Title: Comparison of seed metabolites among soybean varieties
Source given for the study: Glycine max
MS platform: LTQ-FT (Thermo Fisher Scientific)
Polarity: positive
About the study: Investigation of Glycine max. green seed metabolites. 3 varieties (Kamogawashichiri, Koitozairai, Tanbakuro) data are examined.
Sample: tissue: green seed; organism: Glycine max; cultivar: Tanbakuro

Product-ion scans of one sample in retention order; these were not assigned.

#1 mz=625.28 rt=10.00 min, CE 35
strong (>30%): 607.33 413.24
medium (5-30%): 608.39 395.33 593.52 414.42 381.28
weak (<5%): 411.20 396.36 450.38 594.40 190.20 354.31 448.24 364.69 195.16

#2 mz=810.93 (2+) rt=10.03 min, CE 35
strong (>30%): 736.64 680.08
medium (5-30%): 666.16 1164.59 737.59 722.65 681.09 788.73 1165.62 1065.56 1221.65 793.31 787.88 994.35
weak (<5%): 1166.64 1222.75 667.06 794.08 1066.60 728.11 308.08 456.21 727.37 1223.62

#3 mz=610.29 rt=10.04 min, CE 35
strong (>30%): 448.29 397.25
medium (5-30%): 449.29 398.33 577.32 195.12 436.11 365.23 578.41 368.24 236.26 395.29
weak (<5%): 366.29 592.31 399.37 434.28 450.33 348.25 591.28 437.16 192.18 380.13 336.46

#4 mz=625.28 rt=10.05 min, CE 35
strong (>30%): 607.37 413.29 608.36
medium (5-30%): 395.40 593.37 414.20 411.37 381.24 594.32
weak (<5%): 363.39 195.19 382.18 396.33 448.25

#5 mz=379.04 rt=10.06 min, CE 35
strong (>30%): 309.97
medium (5-30%): 312.03 311.03

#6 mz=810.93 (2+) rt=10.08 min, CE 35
strong (>30%): 736.37 680.10 737.11 666.21
medium (5-30%): 1164.60 681.05 722.36 1165.64 787.83 793.69 723.04 788.57 1065.52 1221.73 727.66 1166.70 1066.62 737.94 1222.76 308.42 994.55
weak (<5%): 728.54 667.21 792.96 538.35 672.02 1223.68 713.63 657.61 995.57 1359.64 421.28 681.98 671.11 582.76 1136.60

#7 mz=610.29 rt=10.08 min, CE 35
strong (>30%): 397.27 448.28
medium (5-30%): 398.32 577.28 449.29 436.09 195.14 578.33 365.24 368.32 236.21
weak (<5%): 366.24 395.34 450.32 404.18 174.19 592.32 348.23 437.11 224.25 413.40 399.36 380.23 591.34 593.35

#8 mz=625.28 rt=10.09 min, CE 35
strong (>30%): 607.33 413.28 608.36
medium (5-30%): 593.31 395.42 414.41 396.33 195.07 381.31 411.23 448.19 382.30
weak (<5%): 594.37 364.29 354.02 321.37 591.31

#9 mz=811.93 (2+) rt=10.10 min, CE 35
strong (>30%): 736.63 680.58
medium (5-30%): 679.81 737.64 1164.55 722.64 788.73 1165.55 666.61 787.89 727.96 1065.53 665.86 793.28 1221.61 681.59
weak (<5%): 1066.64 794.09 723.48 994.61 1166.59 1222.68 538.45 308.34 1223.63 671.09

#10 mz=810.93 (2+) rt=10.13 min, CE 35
strong (>30%): 680.11 736.39 737.07 1164.57
medium (5-30%): 788.23 665.83 1165.60 666.56 793.38 1065.51 722.39 681.06 1221.60 723.00 738.11 1066.64 794.21 1222.73 727.61 788.99 994.57 1166.72 728.52
weak (<5%): 308.32 723.67 421.27 555.36 538.49 1181.74 439.31 995.42 671.03 609.51 396.35 780.19

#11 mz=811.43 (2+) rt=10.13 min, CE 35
strong (>30%): 736.65 680.08
medium (5-30%): 1164.59 737.68 1165.58 666.12 681.05 722.61 788.64 787.86 793.69 1065.73 1222.75 727.66 1221.67
weak (<5%): 994.48 738.52 1066.67 728.38 667.13 1166.65 1223.82 682.05 792.79 308.31 723.76

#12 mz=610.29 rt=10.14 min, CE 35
strong (>30%): 448.28 397.28
medium (5-30%): 577.32 398.28 449.29 195.03 436.21 365.25 396.64 368.25 236.26 578.27 450.38
weak (<5%): 366.36 399.39 336.27 395.36 434.22 592.38 591.36 224.28 593.18 437.36 196.14 381.32 174.13 348.20 192.12 369.31 404.34 579.32
